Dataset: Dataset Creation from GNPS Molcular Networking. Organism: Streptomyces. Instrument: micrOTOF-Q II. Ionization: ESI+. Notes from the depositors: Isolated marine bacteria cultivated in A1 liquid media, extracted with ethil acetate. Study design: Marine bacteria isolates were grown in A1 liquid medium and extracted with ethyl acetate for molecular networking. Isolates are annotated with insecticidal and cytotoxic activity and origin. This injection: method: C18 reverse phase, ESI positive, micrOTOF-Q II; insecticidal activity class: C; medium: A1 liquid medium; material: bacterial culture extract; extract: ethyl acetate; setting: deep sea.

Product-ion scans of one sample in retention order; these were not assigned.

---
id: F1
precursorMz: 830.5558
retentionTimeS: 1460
mz_values: [291.220, 299.274, 387.291, 394.222, 426.241, 427.275, 428.283, 429.295, 430.284, 461.210, 468.268, 755.920, 814.527, 815.557]
intensity_values: [11, 11, 24, 20, 12, 100, 30, 39, 15, 12, 14, 12, 18, 17]

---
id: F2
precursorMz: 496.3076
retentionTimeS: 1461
mz_values: [95.081, 103.050, 105.069, 106.075, 107.081, 121.063, 130.047, 271.152, 272.159, 321.144, 341.227, 375.210, 477.279, 494.304]
intensity_values: [6, 9, 100, 5, 6, 6, 4, 52, 11, 5, 4, 12, 4, 7]

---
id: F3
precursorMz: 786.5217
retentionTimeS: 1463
mz_values: [311.114, 354.241, 377.205, 387.296, 388.287, 401.262, 413.213, 416.207, 421.230, 429.278, 769.498, 770.510, 771.517, 786.518]
intensity_values: [6, 32, 7, 13, 8, 7, 7, 15, 8, 10, 34, 23, 12, 100]

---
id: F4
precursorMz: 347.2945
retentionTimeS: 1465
mz_values: [91.049, 93.067, 95.081, 105.069, 107.082, 108.086, 109.098, 111.113, 113.099, 119.084, 121.098, 135.113, 311.278, 329.283]
intensity_values: [53, 33, 60, 96, 100, 27, 65, 43, 28, 74, 92, 23, 42, 32]

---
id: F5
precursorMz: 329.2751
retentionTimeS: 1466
mz_values: [91.054, 93.068, 105.069, 107.095, 117.067, 119.088, 121.099, 147.115, 259.206, 271.244, 273.221, 311.273, 312.282, 329.278]
intensity_values: [23, 33, 53, 15, 9, 23, 17, 10, 10, 13, 13, 59, 24, 100]

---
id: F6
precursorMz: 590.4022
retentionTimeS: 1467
mz_values: [105.068, 107.049, 286.171, 291.220, 335.252, 343.133, 347.303, 354.269, 371.136, 372.226, 387.315, 428.665, 454.298, 588.265]
intensity_values: [36, 59, 35, 61, 61, 44, 45, 37, 39, 37, 47, 42, 47, 100]

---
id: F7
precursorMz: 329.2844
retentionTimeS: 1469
mz_values: [91.050, 93.068, 95.079, 105.068, 107.083, 109.102, 119.085, 261.225, 269.230, 271.242, 273.226, 311.278, 312.277, 329.285]
intensity_values: [34, 13, 23, 72, 34, 22, 29, 14, 14, 31, 17, 61, 23, 100]

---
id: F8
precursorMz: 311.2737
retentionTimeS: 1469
mz_values: [91.053, 105.068, 107.081, 115.079, 121.027, 122.117, 123.074, 131.081, 135.951, 181.103, 268.216, 269.227, 296.235, 311.270]
intensity_values: [23, 14, 5, 5, 9, 9, 4, 6, 5, 4, 9, 6, 5, 100]

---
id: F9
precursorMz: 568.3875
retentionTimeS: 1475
mz_values: [105.066, 109.102, 119.084, 121.092, 133.087, 279.190, 291.228, 317.235, 321.254, 354.271, 416.218, 549.387, 553.121, 566.334]
intensity_values: [75, 54, 56, 67, 65, 54, 100, 68, 54, 58, 55, 83, 58, 78]

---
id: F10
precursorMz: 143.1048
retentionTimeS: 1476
mz_values: [113.030, 119.757, 126.074]
intensity_values: [100, 7, 39]

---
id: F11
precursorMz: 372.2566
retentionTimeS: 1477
mz_values: [95.082, 104.052, 105.065, 107.084, 109.101, 119.082, 132.044, 150.056, 314.213, 336.234, 352.226, 354.243, 355.247, 372.252]
intensity_values: [11, 8, 20, 30, 5, 12, 59, 22, 8, 5, 8, 100, 31, 29]

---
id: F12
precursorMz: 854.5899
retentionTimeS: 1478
mz_values: [260.276, 263.199, 290.102, 372.273, 387.282, 388.293, 420.287, 429.295, 437.247, 444.173, 451.278, 491.364, 557.598, 611.396]
intensity_values: [26, 24, 25, 28, 100, 27, 25, 27, 31, 25, 71, 37, 31, 28]

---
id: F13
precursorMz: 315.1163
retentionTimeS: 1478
mz_values: [91.048, 105.081, 106.072, 119.085, 121.014, 128.054, 255.092, 256.109, 257.087, 283.092, 284.092, 285.081, 297.199, 315.115]
intensity_values: [10, 11, 22, 9, 10, 7, 33, 10, 9, 100, 21, 10, 8, 83]

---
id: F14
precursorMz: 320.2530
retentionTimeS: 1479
mz_values: [103.049, 109.027, 109.062, 118.061, 132.050, 217.114, 267.164, 278.167, 285.234, 289.187, 300.176, 302.196, 303.217, 304.176]
intensity_values: [57, 27, 25, 30, 23, 24, 39, 32, 21, 28, 22, 100, 59, 27]

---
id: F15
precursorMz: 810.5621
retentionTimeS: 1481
mz_values: [291.229, 354.229, 387.298, 388.308, 429.303, 447.302, 448.338, 449.327, 674.401, 761.532, 794.519, 796.567, 797.563, 810.559]
intensity_values: [7, 8, 35, 8, 7, 11, 12, 10, 7, 11, 25, 8, 9, 100]

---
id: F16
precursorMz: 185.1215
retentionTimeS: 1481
mz_values: [103.052, 107.067, 108.047, 109.103, 111.051, 113.035, 121.064]
intensity_values: [77, 31, 44, 33, 100, 26, 32]

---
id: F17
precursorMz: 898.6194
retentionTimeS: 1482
mz_values: [121.092, 309.298, 352.048, 387.277, 388.292, 430.304, 432.311, 449.364, 469.279, 476.370, 533.153, 536.373, 612.329, 765.476]
intensity_values: [71, 69, 40, 100, 40, 41, 40, 52, 48, 43, 47, 41, 42, 44]

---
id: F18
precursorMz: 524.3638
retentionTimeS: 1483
mz_values: [91.052, 103.052, 121.066, 133.081, 291.228, 292.235, 327.204, 353.216, 387.282, 506.356, 521.401, 522.326, 522.398, 524.359]
intensity_values: [25, 47, 27, 44, 100, 34, 21, 32, 91, 28, 23, 25, 25, 33]

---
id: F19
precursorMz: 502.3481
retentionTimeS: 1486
mz_values: [91.050, 107.073, 121.064, 133.083, 282.173, 291.234, 292.237, 309.193, 351.202, 353.214, 439.161, 483.365, 485.254, 500.372]
intensity_values: [20, 17, 71, 45, 16, 100, 18, 27, 16, 20, 20, 20, 16, 50]

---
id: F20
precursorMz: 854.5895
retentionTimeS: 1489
mz_values: [323.078, 366.222, 399.268, 443.274, 444.283, 452.280, 484.212, 574.252, 650.264, 837.725, 838.527, 838.809, 839.556, 854.582]
intensity_values: [23, 30, 47, 30, 28, 25, 28, 23, 23, 27, 55, 26, 44, 100]

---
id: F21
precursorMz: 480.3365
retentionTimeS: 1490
mz_values: [91.050, 105.074, 109.089, 121.063, 133.083, 265.158, 273.224, 291.230, 343.124, 353.211, 384.285, 463.272, 464.297, 478.307]
intensity_values: [25, 39, 14, 35, 34, 14, 17, 100, 28, 22, 25, 26, 18, 39]

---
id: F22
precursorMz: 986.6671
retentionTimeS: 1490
mz_values: [118.070, 149.090, 265.109, 291.232, 292.228, 295.150, 331.206, 364.230, 387.280, 405.297, 491.247, 623.128, 677.870, 986.657]
intensity_values: [8, 11, 11, 17, 16, 10, 8, 9, 15, 14, 9, 11, 9, 100]

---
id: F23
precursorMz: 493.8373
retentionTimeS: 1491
mz_values: [105.070, 106.084, 109.102, 117.069, 130.038, 132.047, 291.240, 303.135, 311.236, 365.316, 397.217, 406.319, 475.243, 491.356]
intensity_values: [87, 49, 64, 68, 67, 42, 51, 39, 43, 55, 41, 40, 52, 100]

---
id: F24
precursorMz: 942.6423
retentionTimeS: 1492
mz_values: [119.084, 267.126, 281.112, 357.129, 429.130, 469.252, 483.281, 527.197, 528.287, 595.320, 660.459, 707.514, 805.037, 927.577]
intensity_values: [57, 64, 57, 74, 64, 100, 67, 97, 67, 67, 60, 65, 60, 99]

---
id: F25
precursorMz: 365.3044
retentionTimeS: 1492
mz_values: [95.081, 105.069, 107.085, 109.098, 117.067, 119.086, 146.103, 289.242, 330.294, 334.180, 335.183, 338.173, 347.291, 363.241]
intensity_values: [7, 12, 7, 5, 8, 8, 3, 5, 4, 100, 21, 4, 5, 3]

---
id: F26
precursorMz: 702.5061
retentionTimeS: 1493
mz_values: [301.135, 315.249, 359.276, 360.288, 371.219, 387.282, 421.242, 423.288, 685.473, 686.483, 687.476, 695.441, 700.421, 702.501]
intensity_values: [3, 4, 6, 3, 3, 3, 3, 4, 37, 11, 5, 5, 3, 100]

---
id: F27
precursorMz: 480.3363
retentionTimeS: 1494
mz_values: [91.052, 93.063, 105.068, 111.116, 121.063, 133.080, 291.230, 292.232, 301.141, 309.196, 342.168, 445.341, 462.153, 478.298]
intensity_values: [20, 21, 39, 25, 41, 42, 99, 35, 36, 31, 21, 24, 100, 42]

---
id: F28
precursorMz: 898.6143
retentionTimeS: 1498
mz_values: [133.094, 291.226, 331.100, 344.128, 370.073, 411.352, 431.313, 462.175, 494.233, 500.350, 882.585, 883.555, 884.608, 898.612]
intensity_values: [46, 63, 39, 46, 34, 60, 37, 34, 43, 54, 100, 46, 75, 37]

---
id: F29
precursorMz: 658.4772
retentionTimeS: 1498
mz_values: [95.007, 133.083, 227.201, 278.091, 301.133, 309.196, 359.282, 383.202, 403.306, 641.443, 642.447, 643.444, 656.370, 658.472]
intensity_values: [3, 6, 3, 6, 5, 3, 8, 10, 3, 62, 23, 8, 4, 100]

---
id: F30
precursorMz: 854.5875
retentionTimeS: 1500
mz_values: [131.094, 133.080, 291.230, 292.240, 293.234, 335.265, 372.267, 391.313, 474.208, 749.487, 837.544, 838.555, 839.556, 854.587]
intensity_values: [9, 9, 12, 15, 9, 9, 11, 9, 10, 11, 19, 90, 56, 100]

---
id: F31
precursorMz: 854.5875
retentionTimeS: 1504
mz_values: [91.048, 121.066, 133.088, 283.167, 291.226, 292.231, 317.246, 336.264, 837.557, 838.559, 839.590, 840.554, 850.986, 854.593]
intensity_values: [5, 11, 9, 5, 9, 8, 6, 6, 16, 100, 23, 7, 5, 69]

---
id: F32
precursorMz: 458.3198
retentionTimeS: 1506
mz_values: [87.038, 97.057, 108.060, 121.065, 131.045, 133.093, 281.116, 284.164, 291.227, 301.137, 315.184, 345.261, 371.331, 400.242]
intensity_values: [23, 22, 23, 42, 22, 46, 24, 33, 100, 56, 26, 23, 22, 32]

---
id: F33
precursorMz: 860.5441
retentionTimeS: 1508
mz_values: [89.056, 288.197, 351.231, 403.270, 405.291, 414.236, 436.777, 441.235, 448.176, 454.120, 537.507, 564.358, 572.371, 860.534]
intensity_values: [29, 39, 27, 29, 29, 34, 31, 27, 27, 30, 32, 51, 48, 100]

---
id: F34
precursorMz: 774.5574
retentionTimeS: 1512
mz_values: [101.056, 102.061, 270.025, 365.288, 372.244, 406.316, 431.309, 605.556, 640.309, 677.478, 678.482, 679.475, 757.523, 774.552]
intensity_values: [62, 8, 9, 12, 39, 12, 8, 24, 10, 56, 33, 17, 15, 100]

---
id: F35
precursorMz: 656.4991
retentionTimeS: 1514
mz_values: [99.074, 105.070, 291.218, 309.222, 331.245, 343.138, 367.245, 372.255, 447.332, 636.433, 639.463, 641.481, 654.387, 654.533]
intensity_values: [57, 24, 52, 37, 48, 33, 32, 44, 26, 27, 100, 27, 57, 25]

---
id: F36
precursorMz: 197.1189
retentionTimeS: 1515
mz_values: [91.061, 94.035, 96.045, 97.029, 103.049, 107.047, 108.080, 113.059, 117.070, 121.088, 122.060, 139.044, 168.072, 197.116]
intensity_values: [49, 26, 38, 86, 35, 65, 27, 31, 35, 32, 28, 49, 40, 100]

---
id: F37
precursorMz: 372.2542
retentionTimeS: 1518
mz_values: [91.051, 95.082, 105.068, 107.084, 109.100, 119.083, 120.044, 121.099, 123.116, 132.044, 150.056, 354.242, 355.243, 372.253]
intensity_values: [8, 25, 25, 19, 30, 25, 9, 13, 36, 26, 46, 54, 13, 100]

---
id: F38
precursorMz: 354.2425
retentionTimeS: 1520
mz_values: [91.052, 105.070, 107.082, 119.081, 121.103, 122.003, 132.044, 323.172, 334.171, 335.192, 336.138, 336.225, 336.332, 354.240]
intensity_values: [18, 38, 14, 27, 17, 15, 16, 18, 48, 37, 22, 24, 17, 100]

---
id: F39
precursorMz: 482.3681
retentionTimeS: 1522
mz_values: [95.083, 105.065, 107.081, 109.063, 117.094, 227.207, 283.173, 291.232, 301.144, 411.329, 465.345, 466.334, 480.352, 482.372]
intensity_values: [77, 60, 48, 35, 44, 69, 43, 57, 48, 43, 100, 52, 30, 45]

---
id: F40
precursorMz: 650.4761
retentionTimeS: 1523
mz_values: [107.078, 123.114, 301.155, 317.247, 327.175, 354.247, 371.255, 372.254, 373.255, 374.259, 513.233, 537.483, 647.352, 648.408]
intensity_values: [6, 7, 6, 4, 4, 6, 15, 100, 24, 4, 5, 4, 10, 15]

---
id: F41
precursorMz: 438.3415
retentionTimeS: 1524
mz_values: [95.087, 109.097, 120.045, 130.074, 227.199, 228.198, 289.249, 326.255, 375.274, 400.277, 401.293, 418.292, 421.326, 436.304]
intensity_values: [31, 71, 100, 27, 67, 41, 37, 28, 36, 35, 36, 39, 51, 30]

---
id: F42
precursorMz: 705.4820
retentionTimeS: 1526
mz_values: [109.092, 119.082, 273.218, 291.234, 423.302, 424.307, 428.222, 573.419, 611.472, 628.505, 629.490, 702.396, 703.430, 705.490]
intensity_values: [14, 16, 13, 42, 21, 12, 14, 12, 19, 100, 35, 13, 16, 58]

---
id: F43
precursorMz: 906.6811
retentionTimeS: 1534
mz_values: [269.139, 311.120, 321.050, 338.152, 351.245, 373.078, 423.303, 445.332, 550.384, 596.377, 608.400, 627.321, 890.623, 891.644]
intensity_values: [51, 73, 40, 39, 39, 48, 100, 44, 49, 44, 41, 46, 69, 79]

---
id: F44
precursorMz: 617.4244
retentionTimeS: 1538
mz_values: [109.110, 130.036, 291.227, 292.231, 309.201, 313.218, 335.256, 337.248, 407.257, 423.305, 491.272, 573.403, 615.425, 617.419]
intensity_values: [16, 14, 100, 26, 14, 14, 40, 15, 13, 14, 13, 29, 32, 72]

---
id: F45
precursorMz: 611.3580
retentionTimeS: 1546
mz_values: [107.082, 133.095, 310.669, 311.118, 355.250, 396.332, 413.339, 431.352, 432.359, 585.444, 595.433, 608.246, 609.406, 611.356]
intensity_values: [2, 2, 1, 2, 1, 1, 2, 7, 4, 2, 2, 1, 4, 100]

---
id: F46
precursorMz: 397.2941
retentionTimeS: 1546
mz_values: [98.089, 99.077, 107.081, 109.058, 271.150, 317.097, 318.183, 345.285, 361.279, 363.282, 379.291, 380.327, 384.971, 395.282]
intensity_values: [66, 47, 44, 41, 52, 46, 41, 41, 100, 77, 68, 64, 55, 63]

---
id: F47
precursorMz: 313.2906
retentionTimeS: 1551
mz_values: [103.047, 107.087, 119.078, 123.065, 145.109, 159.117, 229.202, 261.219, 262.324, 279.225, 284.105, 293.190, 294.188, 295.213]
intensity_values: [94, 45, 84, 100, 67, 100, 57, 65, 33, 98, 82, 61, 47, 31]

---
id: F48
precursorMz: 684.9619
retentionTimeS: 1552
mz_values: [105.069, 106.072, 133.083, 282.220, 327.182, 329.185, 353.219, 373.215, 477.270, 551.332, 589.434, 590.428, 623.366, 683.435]
intensity_values: [100, 9, 4, 2, 3, 4, 2, 6, 2, 3, 5, 4, 2, 41]

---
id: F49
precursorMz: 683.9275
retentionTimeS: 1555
mz_values: [103.054, 105.068, 106.069, 121.063, 133.089, 327.161, 353.218, 389.303, 404.277, 477.282, 547.339, 589.427, 664.453, 681.480]
intensity_values: [3, 100, 10, 3, 6, 3, 3, 4, 4, 8, 3, 9, 6, 8]

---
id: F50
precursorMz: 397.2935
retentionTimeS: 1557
mz_values: [105.062, 121.061, 163.103, 269.198, 271.154, 292.232, 305.189, 306.292, 327.253, 345.271, 346.134, 366.206, 378.183, 395.229]
intensity_values: [24, 74, 29, 26, 100, 32, 24, 24, 42, 43, 24, 27, 24, 42]

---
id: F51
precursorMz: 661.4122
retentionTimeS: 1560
mz_values: [103.052, 105.068, 106.071, 265.156, 329.196, 353.201, 361.249, 373.212, 389.299, 394.238, 477.284, 584.505, 643.406, 645.405]
intensity_values: [5, 100, 16, 3, 4, 4, 5, 4, 5, 3, 5, 3, 4, 3]

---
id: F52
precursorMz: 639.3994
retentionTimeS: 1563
mz_values: [103.051, 105.070, 106.073, 133.082, 327.176, 329.190, 331.224, 373.215, 389.302, 477.274, 619.441, 636.446, 637.444, 639.408]
intensity_values: [5, 100, 8, 3, 4, 3, 2, 3, 4, 3, 3, 4, 3, 21]

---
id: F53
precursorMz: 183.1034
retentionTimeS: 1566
mz_values: [91.055, 97.058, 107.014, 107.092, 109.094, 113.059, 122.056, 159.000]
intensity_values: [39, 74, 21, 8, 100, 35, 10, 11]

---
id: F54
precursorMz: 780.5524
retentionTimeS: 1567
mz_values: [109.100, 261.222, 305.252, 340.189, 349.280, 375.254, 389.305, 423.298, 585.385, 660.479, 675.487, 763.526, 764.514, 780.548]
intensity_values: [4, 5, 7, 4, 4, 4, 16, 7, 11, 5, 4, 19, 16, 100]

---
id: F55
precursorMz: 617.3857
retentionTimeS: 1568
mz_values: [103.051, 105.069, 106.070, 133.085, 329.193, 373.216, 477.275, 600.500, 601.496]
intensity_values: [4, 100, 8, 2, 5, 3, 2, 11, 5]

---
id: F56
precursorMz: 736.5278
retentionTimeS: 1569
mz_values: [121.060, 349.275, 389.290, 547.327, 551.500, 565.496, 579.355, 615.437, 719.491, 720.514, 721.486, 722.473, 734.526, 736.521]
intensity_values: [5, 3, 6, 3, 3, 3, 4, 7, 28, 13, 4, 3, 12, 100]

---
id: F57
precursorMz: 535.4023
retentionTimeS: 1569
mz_values: [107.044, 117.090, 119.088, 302.163, 309.218, 323.191, 332.232, 371.255, 407.297, 515.309, 517.327, 521.409, 524.393, 533.350]
intensity_values: [20, 32, 17, 20, 18, 23, 17, 21, 22, 21, 22, 21, 18, 100]

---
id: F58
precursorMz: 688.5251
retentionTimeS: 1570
mz_values: [133.085, 331.217, 375.264, 389.299, 472.288, 503.302, 504.316, 516.362, 571.412, 589.423, 671.482, 675.437, 685.379, 688.526]
intensity_values: [10, 12, 16, 54, 12, 50, 13, 11, 11, 11, 15, 15, 14, 100]

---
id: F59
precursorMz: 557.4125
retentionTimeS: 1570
mz_values: [135.111, 276.152, 279.193, 284.158, 300.151, 301.108, 318.164, 384.257, 385.237, 423.295, 456.288, 511.379, 524.373, 554.351]
intensity_values: [24, 24, 36, 23, 75, 23, 66, 58, 25, 34, 23, 23, 100, 34]

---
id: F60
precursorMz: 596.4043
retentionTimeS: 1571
mz_values: [95.080, 103.060, 105.069, 106.072, 117.094, 309.193, 328.169, 329.181, 373.215, 477.273, 478.285, 485.288, 576.372, 594.410]
intensity_values: [7, 4, 100, 8, 5, 4, 5, 6, 5, 6, 5, 3, 4, 5]

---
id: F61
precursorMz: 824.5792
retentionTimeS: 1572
mz_values: [91.048, 305.239, 358.377, 389.302, 441.257, 459.276, 460.300, 461.290, 546.487, 547.496, 807.532, 808.556, 809.539, 824.572]
intensity_values: [8, 14, 7, 29, 10, 6, 11, 7, 11, 6, 18, 18, 14, 100]

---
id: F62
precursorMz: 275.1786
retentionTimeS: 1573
mz_values: [105.034, 107.082, 111.037, 122.056, 131.078, 146.028, 256.176, 258.077, 258.180, 273.159]
intensity_values: [22, 30, 46, 31, 30, 37, 15, 18, 30, 100]

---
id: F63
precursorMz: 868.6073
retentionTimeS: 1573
mz_values: [105.067, 262.220, 264.182, 307.132, 349.259, 351.159, 389.299, 390.304, 402.198, 423.315, 503.460, 517.382, 735.390, 852.564]
intensity_values: [31, 28, 39, 32, 44, 26, 58, 62, 29, 35, 32, 31, 100, 35]

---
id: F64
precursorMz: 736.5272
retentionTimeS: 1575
mz_values: [261.224, 305.247, 349.302, 354.253, 370.287, 372.253, 389.304, 390.312, 579.340, 615.444, 719.495, 720.499, 734.534, 736.518]
intensity_values: [3, 4, 3, 3, 5, 20, 18, 4, 3, 7, 25, 15, 8, 100]

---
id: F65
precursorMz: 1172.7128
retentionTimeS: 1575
mz_values: [103.053, 105.069, 106.072, 131.077, 133.087, 251.138, 327.175, 329.187, 330.194, 373.221, 477.276, 546.491, 625.336, 1172.708]
intensity_values: [3, 42, 3, 5, 14, 3, 5, 30, 10, 8, 8, 3, 5, 100]

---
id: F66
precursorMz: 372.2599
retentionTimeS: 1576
mz_values: [91.050, 95.082, 105.066, 107.085, 119.086, 120.046, 121.091, 132.043, 133.088, 150.056, 314.214, 336.231, 354.244, 355.243]
intensity_values: [8, 9, 24, 37, 12, 17, 16, 21, 7, 15, 7, 28, 100, 31]

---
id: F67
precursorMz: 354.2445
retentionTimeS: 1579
mz_values: [105.065, 119.098, 132.050, 133.100, 138.064, 271.115, 307.143, 315.156, 321.267, 323.115, 335.176, 338.199, 352.212, 352.350]
intensity_values: [13, 6, 14, 11, 6, 5, 5, 100, 10, 6, 17, 13, 5, 7]

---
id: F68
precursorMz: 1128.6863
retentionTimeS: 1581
mz_values: [105.069, 131.081, 133.086, 269.150, 327.172, 329.190, 330.193, 353.196, 373.215, 374.222, 477.284, 546.488, 1111.642, 1128.684]
intensity_values: [46, 3, 8, 2, 3, 23, 7, 2, 5, 2, 2, 3, 2, 100]

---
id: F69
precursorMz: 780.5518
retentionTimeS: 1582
mz_values: [133.084, 261.235, 262.215, 291.318, 297.167, 544.362, 623.374, 647.308, 663.266, 676.482, 763.511, 764.513, 765.538, 780.543]
intensity_values: [3, 2, 4, 2, 2, 2, 2, 2, 2, 3, 21, 9, 2, 100]

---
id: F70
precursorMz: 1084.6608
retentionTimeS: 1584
mz_values: [105.069, 106.073, 117.085, 133.086, 327.178, 329.187, 330.197, 373.219, 484.348, 546.490, 547.492, 1067.624, 1068.629, 1084.657]
intensity_values: [47, 4, 2, 7, 4, 17, 4, 3, 2, 2, 2, 3, 2, 100]

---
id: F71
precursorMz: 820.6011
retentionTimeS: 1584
mz_values: [91.050, 265.154, 343.138, 423.307, 428.099, 498.429, 546.493, 578.804, 626.330, 631.543, 803.572, 804.572, 807.564, 820.601]
intensity_values: [12, 8, 9, 36, 8, 8, 21, 10, 8, 10, 10, 46, 8, 100]

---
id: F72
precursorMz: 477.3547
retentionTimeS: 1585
mz_values: [108.088, 120.044, 261.187, 265.187, 289.188, 296.198, 343.144, 426.262, 434.254, 438.400, 461.294, 462.368, 475.349, 477.353]
intensity_values: [3, 4, 21, 2, 4, 3, 11, 3, 6, 2, 2, 3, 8, 100]

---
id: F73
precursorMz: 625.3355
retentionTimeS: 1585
mz_values: [107.095, 265.166, 269.104, 302.142, 303.172, 427.276, 429.254, 447.239, 511.302, 591.363, 608.455, 622.373, 623.436, 625.343]
intensity_values: [5, 4, 5, 4, 5, 4, 5, 5, 14, 4, 5, 5, 10, 100]

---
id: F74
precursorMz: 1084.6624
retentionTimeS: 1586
mz_values: [103.057, 105.069, 106.074, 117.092, 121.067, 131.078, 133.085, 327.174, 329.189, 330.188, 373.218, 477.277, 1067.629, 1084.657]
intensity_values: [2, 48, 5, 2, 2, 4, 11, 3, 20, 6, 3, 2, 3, 100]

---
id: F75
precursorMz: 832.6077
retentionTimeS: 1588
mz_values: [101.057, 102.066, 270.034, 276.185, 367.162, 375.252, 423.309, 426.242, 437.417, 702.650, 737.482, 738.491, 817.597, 818.582]
intensity_values: [100, 20, 10, 15, 9, 9, 26, 9, 9, 9, 16, 11, 35, 15]

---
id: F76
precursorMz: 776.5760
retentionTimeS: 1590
mz_values: [283.167, 301.257, 424.312, 568.473, 573.337, 605.547, 606.546, 659.644, 679.503, 759.555, 760.544, 761.549, 763.543, 776.569]
intensity_values: [2, 7, 2, 2, 3, 5, 4, 2, 3, 21, 12, 6, 4, 100]

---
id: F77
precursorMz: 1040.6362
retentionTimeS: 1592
mz_values: [103.053, 105.068, 106.075, 131.083, 133.085, 327.171, 329.189, 330.193, 373.216, 477.277, 546.484, 1023.604, 1024.618, 1040.630]
intensity_values: [2, 57, 4, 2, 8, 3, 16, 5, 4, 2, 2, 4, 2, 100]

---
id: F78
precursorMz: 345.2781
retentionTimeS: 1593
mz_values: [93.063, 105.065, 107.082, 109.090, 117.054, 133.105, 134.104, 140.124, 259.206, 270.223, 284.186, 328.282, 329.196, 343.139]
intensity_values: [43, 100, 48, 47, 31, 39, 37, 37, 38, 46, 33, 37, 86, 37]

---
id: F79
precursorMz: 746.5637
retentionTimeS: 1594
mz_values: [101.057, 255.142, 309.193, 385.275, 472.104, 547.328, 568.492, 569.479, 589.213, 729.526, 730.550, 743.536, 744.508, 746.560]
intensity_values: [4, 4, 3, 6, 3, 4, 3, 3, 4, 16, 13, 4, 8, 100]

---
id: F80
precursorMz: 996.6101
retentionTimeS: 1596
mz_values: [103.053, 105.068, 106.072, 133.087, 251.137, 269.159, 329.192, 330.192, 373.214, 546.489, 979.574, 980.575, 981.592, 996.606]
intensity_values: [3, 49, 4, 8, 3, 2, 17, 5, 3, 4, 8, 10, 3, 100]

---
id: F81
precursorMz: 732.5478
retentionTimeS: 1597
mz_values: [133.086, 301.277, 309.194, 397.235, 441.283, 633.457, 634.459, 715.523, 716.529, 717.521, 718.530, 719.496, 730.455, 732.550]
intensity_values: [1, 3, 2, 2, 2, 3, 2, 22, 11, 2, 2, 7, 2, 100]

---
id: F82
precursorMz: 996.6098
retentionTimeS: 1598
mz_values: [105.069, 106.071, 121.059, 133.086, 251.142, 269.155, 327.176, 329.185, 330.195, 546.486, 979.574, 980.577, 981.597, 996.606]
intensity_values: [77, 10, 3, 8, 3, 3, 3, 17, 5, 6, 6, 9, 3, 100]

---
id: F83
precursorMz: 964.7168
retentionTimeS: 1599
mz_values: [115.074, 117.090, 348.168, 398.329, 461.341, 466.337, 545.250, 546.496, 547.476, 552.370, 554.222, 830.537, 948.681, 949.710]
intensity_values: [30, 83, 41, 32, 32, 29, 34, 100, 31, 36, 32, 29, 57, 39]

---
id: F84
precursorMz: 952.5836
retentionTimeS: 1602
mz_values: [105.069, 106.071, 109.102, 133.085, 327.180, 329.198, 330.190, 373.215, 521.300, 832.506, 936.552, 937.563, 938.549, 952.587]
intensity_values: [100, 31, 6, 9, 6, 9, 20, 6, 5, 11, 24, 15, 6, 18]

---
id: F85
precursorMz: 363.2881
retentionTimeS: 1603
mz_values: [109.067, 117.074, 119.080, 131.081, 277.248, 287.238, 308.289, 309.239, 326.290, 327.275, 344.248, 344.950, 345.267, 363.283]
intensity_values: [14, 15, 29, 21, 17, 46, 55, 17, 17, 25, 15, 15, 28, 100]

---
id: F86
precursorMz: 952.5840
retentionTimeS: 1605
mz_values: [103.048, 105.069, 106.071, 121.060, 133.085, 329.186, 330.190, 598.517, 832.509, 833.480, 935.571, 936.554, 937.563, 952.576]
intensity_values: [7, 100, 31, 6, 14, 27, 21, 5, 6, 4, 4, 17, 20, 14]

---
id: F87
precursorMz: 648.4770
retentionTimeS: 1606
mz_values: [261.222, 291.230, 305.248, 306.250, 349.277, 491.288, 492.292, 558.485, 587.408, 631.443, 632.441, 633.447, 646.540, 648.468]
intensity_values: [3, 3, 10, 4, 8, 13, 5, 3, 3, 61, 19, 4, 56, 100]

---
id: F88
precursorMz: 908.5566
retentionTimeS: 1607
mz_values: [105.065, 106.071, 118.094, 329.194, 330.193, 373.215, 638.508, 639.513, 640.526, 789.469, 892.545, 893.532, 894.538, 895.582]
intensity_values: [100, 97, 16, 32, 15, 18, 100, 49, 16, 14, 22, 58, 45, 20]

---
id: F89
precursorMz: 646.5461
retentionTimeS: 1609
mz_values: [107.081, 261.222, 301.271, 305.243, 309.189, 349.275, 459.272, 491.285, 540.473, 627.470, 628.474, 631.441, 632.441, 644.496]
intensity_values: [5, 6, 9, 13, 7, 10, 8, 21, 9, 39, 24, 100, 27, 43]

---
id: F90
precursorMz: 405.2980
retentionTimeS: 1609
mz_values: [105.071, 109.099, 119.089, 128.058, 150.053, 237.750, 270.043, 290.279, 308.249, 319.207, 374.254, 389.344, 403.285, 405.293]
intensity_values: [6, 4, 3, 3, 3, 3, 4, 3, 3, 3, 5, 3, 100, 68]

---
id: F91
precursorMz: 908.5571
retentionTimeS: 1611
mz_values: [105.069, 106.075, 121.059, 251.144, 252.134, 329.188, 330.189, 479.283, 501.387, 638.502, 639.505, 892.524, 893.521, 894.549]
intensity_values: [100, 24, 7, 7, 6, 19, 13, 9, 10, 36, 20, 10, 32, 8]
